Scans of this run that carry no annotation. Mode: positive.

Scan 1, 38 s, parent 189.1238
86.0958	49
100.9771	13
127.0333	14
132.1034	100
133.8596	8
143.0779	10
143.1196	33
173.0420	14
174.0779	16

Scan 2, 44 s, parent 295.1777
107.0504	50
110.0718	23
111.0728	19
121.0656	20
123.0469	41
127.0984	46
150.0928	15
159.0889	13
161.0945	11
165.0517	21
208.0617	11
215.1193	48
236.1330	18
251.0485	18
252.9543	11
254.0657	11
257.1401	31
275.1475	100
276.1549	58
277.1530	13
293.1649	19
295.1811	56

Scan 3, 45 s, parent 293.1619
127.0985	4
215.1198	6
257.1422	14
275.1522	100
276.1513	7
293.1625	12

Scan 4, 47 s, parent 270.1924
84.0819	7
97.0128	7
98.0584	7
150.1166	7
152.0562	9
157.0957	7
166.1213	6
185.0296	9
185.1558	7
201.1207	9
205.0093	11
210.1611	5
211.1037	6
211.1425	58
235.1423	9
254.1660	6
270.1905	100

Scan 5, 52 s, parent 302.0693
139.0198	12
140.0216	5
159.1147	7
167.0167	24
179.0183	5
185.0279	8
187.1055	4
205.0747	5
213.0221	100
213.1656	5
214.0225	8
221.0239	7
245.1304	9
267.0322	4
285.0421	31
302.0703	19

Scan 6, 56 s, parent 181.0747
84.0435	9
97.9693	8
98.9767	7
123.0762	10
124.0526	49
125.0504	14
134.9924	10
138.9802	8
139.9633	10
140.0041	5
141.9631	8
142.0732	10
148.9779	13
149.0457	10
157.9758	4
177.8693	6
181.0744	100

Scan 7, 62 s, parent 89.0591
79.0185	10
87.0047	10
89.0593	100

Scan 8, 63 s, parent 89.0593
87.0032	24
89.0601	100

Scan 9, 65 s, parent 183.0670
91.0521	9
123.0434	41
123.1167	6
131.9731	4
137.0592	35
138.0455	7
138.0671	6
139.9785	4
141.9578	11
148.9776	5
155.9781	5
156.1354	4
159.9686	29
162.0709	9
164.9953	7
165.0547	100
166.0633	7
183.0699	10

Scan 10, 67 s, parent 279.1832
81.0347	5
97.0763	4
107.0479	19
108.0528	4
114.1055	6
137.0919	4
149.0586	11
149.0779	3
178.0876	4
210.0550	2
219.1519	6
220.1372	13
222.1182	4
237.1635	5
247.1782	2
257.0372	4
261.1751	4
262.1532	20
279.1832	100

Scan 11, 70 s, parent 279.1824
86.0965	1
97.0775	1
107.0518	2
108.0526	1
114.1007	1
115.0887	2
136.0773	1
164.0554	1
169.1122	1
190.0804	1
219.1492	1
220.0318	1
220.1333	14
221.1309	1
237.0116	1
237.1608	2
246.1799	1
262.1518	8
262.1900	1
263.1009	1
263.1615	1
279.1825	100

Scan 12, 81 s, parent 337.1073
110.0740	7
119.0480	6
127.0735	5
144.0677	7
149.0728	7
171.0078	6
192.0329	6
193.0897	4
196.0996	6
201.0408	6
208.0455	6
209.1087	5
217.0989	5
225.0896	5
238.1485	4
241.9784	5
296.0099	5
299.9908	6
317.0793	11
322.1793	5
335.1701	9
337.1055	100

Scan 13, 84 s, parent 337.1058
107.0481	8
121.1064	6
156.1093	10
170.1189	5
186.0795	8
191.1080	5
196.0796	5
220.9818	5
229.0414	5
268.9596	8
270.9828	3
283.1343	6
295.1480	4
296.0620	5
300.0368	7
318.1308	5
320.1792	6
329.0664	4
333.9805	5
335.2780	5
337.1041	100

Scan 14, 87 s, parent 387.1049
86.0942	20
96.0456	7
97.0338	9
102.0561	8
137.0620	10
158.0949	7
188.0733	6
192.0681	8
197.1181	10
205.0474	100
206.0506	12
207.0499	12
209.0802	8
210.1129	8
211.0470	15
223.1561	9
257.0332	10
311.0479	7
321.1488	7
351.1140	11
380.1447	7
385.1084	8

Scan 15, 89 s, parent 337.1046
101.0299	7
125.0616	7
176.0853	4
189.0930	4
197.1019	5
201.0038	7
226.0424	5
233.1043	3
243.0279	4
258.9595	5
272.1736	4
273.0671	5
285.0737	7
287.0150	4
296.1630	6
298.1579	4
305.8439	4
311.0378	6
314.0050	4
317.0912	4
321.0994	5
337.1066	100

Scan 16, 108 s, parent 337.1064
102.0652	3
137.0961	6
156.9308	4
173.0772	5
187.9146	6
219.1368	6
234.9717	6
247.1522	4
261.0393	8
273.1498	4
277.1059	6
283.2715	4
287.1590	3
305.1554	9
315.1873	7
321.1327	5
329.1035	7
331.9943	3
334.8844	5
334.9330	7
335.1881	4
337.1056	100

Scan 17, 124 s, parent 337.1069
86.0983	10
116.0699	6
167.0629	9
168.0722	10
171.0905	7
179.0207	8
185.1262	11
200.0426	6
206.1654	12
209.0744	6
212.2148	6
223.1037	8
295.1025	6
297.1794	7
299.0604	6
305.1649	6
314.9954	6
315.1797	7
324.7967	10
335.1115	7
335.1845	6
337.1043	100

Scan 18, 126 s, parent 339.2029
85.0297	9
93.0690	12
115.0847	8
137.0590	9
151.0692	11
162.8991	10
166.0755	8
167.0168	11
167.0702	77
185.9857	9
192.0697	8
200.1178	8
219.0298	9
244.1602	8
257.0912	10
280.1467	22
300.1359	10
319.0418	7
322.1687	10
323.1833	19
337.1068	44
339.2022	100

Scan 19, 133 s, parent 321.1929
110.0719	6
116.0741	9
135.0300	4
141.0357	5
201.1256	11
207.1324	5
215.1108	8
217.0681	5
217.1234	6
233.0887	4
251.1205	4
260.0401	5
267.0082	6
275.1498	100
276.1548	33
284.1340	4
286.1618	5
289.0975	4
309.8209	5

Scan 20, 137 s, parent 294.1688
88.0753	3
107.0470	6
113.0713	3
130.0972	5
147.1265	5
167.0772	3
170.0926	2
176.1231	2
178.0781	3
207.1296	2
209.1187	2
223.0525	2
235.0804	3
249.0831	3
264.1528	2
265.0859	3
265.1535	3
279.0228	2
285.1651	5
286.1587	3
292.1530	3
294.1707	100

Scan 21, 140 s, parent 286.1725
84.0789	5
97.0759	5
107.0480	11
120.0554	5
129.1115	6
147.0408	5
147.1268	13
148.0514	7
161.1186	5
170.0943	6
178.0772	10
190.0310	5
206.0751	5
206.0986	8
223.0565	5
225.0890	12
242.1623	6
257.1482	12
265.1574	5
266.1236	5
278.1695	5
286.1735	100

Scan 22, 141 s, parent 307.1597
130.0997	16
147.1262	46
161.0609	16
165.0695	24
173.0955	16
176.0611	25
181.0662	17
187.0576	16
201.0771	15
205.0635	16
206.0738	15
207.0643	14
207.0850	18
221.0621	18
233.0588	15
255.1207	18
263.0712	23
278.0576	51
293.0838	21
298.1653	14
299.1618	25
307.1602	100

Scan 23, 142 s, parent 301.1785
82.0662	11
98.0583	12
107.0505	15
112.0866	14
113.0691	15
131.1303	11
143.0485	11
149.0576	17
152.0626	14
177.0544	13
215.0926	13
217.0411	15
223.0787	23
229.0467	11
247.1390	15
255.1035	25
263.1414	12
267.1077	13
284.1536	22
293.1629	14
295.1071	16
301.1785	100

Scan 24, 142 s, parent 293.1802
107.0493	6
114.1034	12
131.1299	22
149.0588	3
157.1083	3
161.0603	3
165.0709	2
176.0648	4
177.0522	2
188.0492	3
191.0753	4
203.0791	3
214.1218	8
219.0664	5
223.0764	6
224.0802	2
255.1056	11
256.1102	3
264.1577	12
284.1695	5
285.1700	5
293.1808	100

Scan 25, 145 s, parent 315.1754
84.0758	10
105.0558	8
105.0727	7
114.1046	12
118.0643	8
119.0718	7
130.0976	13
131.1317	16
133.0657	17
137.0588	51
145.0327	12
147.1210	18
149.0616	23
155.0974	9
157.1349	16
166.0925	8
212.0934	8
240.0413	8
264.0766	10
285.1457	15
307.0919	8
315.1747	100

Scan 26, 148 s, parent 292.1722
98.0574	5
107.0500	8
114.1029	15
115.0519	4
131.1304	37
137.0584	8
157.1124	7
160.0511	7
177.0620	6
178.0781	5
189.0560	7
201.0612	5
205.0694	6
213.1198	8
216.0437	5
217.0501	19
227.1125	6
263.1475	22
283.1697	9
284.1610	6
290.0647	5
292.1716	100

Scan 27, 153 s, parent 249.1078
75.0194	10
84.0796	56
86.0585	9
111.0410	15
112.0742	12
114.0363	29
118.1102	9
125.0344	9
130.0847	29
135.0551	8
147.1132	32
160.0426	100
161.0417	15
167.0617	10
177.0582	14
184.1093	10
201.0512	9
204.1010	7
211.0515	10
219.1147	11
231.0655	15
232.1104	10

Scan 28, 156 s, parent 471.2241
114.1032	3
131.1276	2
198.1228	2
213.1572	3
215.1347	2
231.1704	2
235.0720	4
243.1341	7
245.1875	2
263.1385	12
267.1100	2
296.0822	2
296.1154	2
323.0904	2
342.2000	3
355.0946	2
362.2010	4
436.1849	4
453.2007	3
469.1630	2
469.2130	9
471.2247	100

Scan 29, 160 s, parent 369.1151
100.0453	14
107.0490	21
107.0831	14
114.0377	23
144.0797	18
160.0439	92
163.0753	36
174.0601	30
187.0548	11
193.0966	44
269.1352	11
291.1063	11
309.0734	11
325.1233	100
326.1255	13
327.1317	16
330.1511	18
350.1400	11
350.1566	12
351.1011	24
353.2560	12
367.2113	18

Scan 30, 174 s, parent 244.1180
83.0798	23
88.0395	85
104.9975	26
113.0858	27
119.0783	21
136.0268	30
142.0253	65
148.0865	21
150.0394	45
155.0355	21
157.0209	24
163.0315	22
163.0652	23
169.0433	24
172.0661	22
174.0884	32
192.0782	49
196.0426	22
206.0698	24
209.0433	24
222.1201	22
236.1065	100

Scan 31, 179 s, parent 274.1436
86.0912	6
97.0655	5
104.9928	4
105.0339	4
105.0690	6
115.0524	23
120.0517	4
123.0477	13
124.0493	4
133.0625	8
138.0940	4
143.0530	11
148.0498	10
152.1063	12
161.0603	7
161.1272	4
171.0442	11
189.0550	54
190.0568	6
254.1237	4
268.0327	4
274.1459	100

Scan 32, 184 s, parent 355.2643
118.0725	7
119.0865	7
133.1004	9
135.1174	7
144.0927	6
145.1047	18
149.0893	8
155.0853	8
155.1258	7
169.0982	8
173.1330	8
181.1210	11
183.1146	9
197.1077	7
199.1458	8
213.1680	14
225.1671	11
227.1821	9
239.1820	7
241.1594	12
343.1692	8
355.2667	100

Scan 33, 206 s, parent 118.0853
80.9912	5
118.0888	100

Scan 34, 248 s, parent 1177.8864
357.2800	100
358.2838	23
375.2904	14
785.5911	9
786.5959	6

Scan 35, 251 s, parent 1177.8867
215.1804	4
339.2699	6
357.2803	100
358.2835	23
375.2908	9
785.5943	37
786.5961	20
787.5981	4

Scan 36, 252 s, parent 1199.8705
415.2832	100
416.2856	22
433.2932	17
807.5757	30
808.5798	15

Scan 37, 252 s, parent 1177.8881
339.2693	6
357.2801	100
358.2839	23
375.2918	14
767.5791	5
785.5938	80
786.5982	37
787.6040	9

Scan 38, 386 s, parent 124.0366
123.0894	30
124.0367	56
124.0883	100

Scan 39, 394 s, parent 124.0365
116.9701	9
124.0367	100

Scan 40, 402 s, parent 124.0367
123.0914	21
124.0327	25
124.0879	100

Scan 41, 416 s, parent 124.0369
89.9430	27
124.0348	100

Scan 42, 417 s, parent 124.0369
123.0767	5
124.0374	48
124.0865	100

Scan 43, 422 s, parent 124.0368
83.0594	15
117.9616	17
124.0359	100

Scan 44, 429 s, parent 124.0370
124.0362	51
124.0871	100

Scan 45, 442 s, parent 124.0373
79.0546	11
124.0382	100

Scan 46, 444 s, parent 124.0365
123.0797	4
124.0385	36
124.0599	8
124.0874	100

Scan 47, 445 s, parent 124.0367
95.0604	24
124.0385	100

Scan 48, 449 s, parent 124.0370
95.0490	26
124.0362	100

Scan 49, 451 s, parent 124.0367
83.0590	37
124.0368	100

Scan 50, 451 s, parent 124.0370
123.0429	4
123.0933	15
124.0339	28
124.0874	100

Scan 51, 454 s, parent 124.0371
123.0942	11
123.1176	7
123.9697	5
124.0390	20
124.0868	100

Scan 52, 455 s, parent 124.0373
83.0582	21
124.0337	100

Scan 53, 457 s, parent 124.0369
123.0825	5
123.1047	5
124.0389	19
124.0878	100

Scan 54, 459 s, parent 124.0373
123.0596	7
123.0802	11
123.9647	4
124.0371	37
124.0617	9
124.0874	100

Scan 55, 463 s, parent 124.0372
123.0881	13
124.0369	30
124.0871	100

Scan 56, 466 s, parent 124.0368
83.0611	28
124.0367	100

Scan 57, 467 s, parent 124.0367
83.0634	25
105.0706	29
124.0339	100

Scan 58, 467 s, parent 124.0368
123.0923	10
124.0388	18
124.0872	100

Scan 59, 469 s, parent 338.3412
83.0766	8
95.0842	9
97.0667	11
97.1024	13
109.1030	12
111.0833	8
111.1199	11
114.1405	8
125.1029	16
126.1017	8
135.1184	17
149.1403	10
184.1704	12
212.1983	11
213.0382	8
226.2144	11
233.2196	10
268.2664	8
303.3085	18
321.3162	14
322.3141	8
338.3444	100

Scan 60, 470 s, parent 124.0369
123.0784	5
124.0381	31
124.0864	100

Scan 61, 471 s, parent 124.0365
95.0874	14
124.0388	100

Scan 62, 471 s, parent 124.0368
81.0697	15
124.0369	100

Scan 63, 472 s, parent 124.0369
123.0595	8
123.0833	15
123.8454	4
123.9599	7
124.0339	18
124.0574	5
124.0875	100
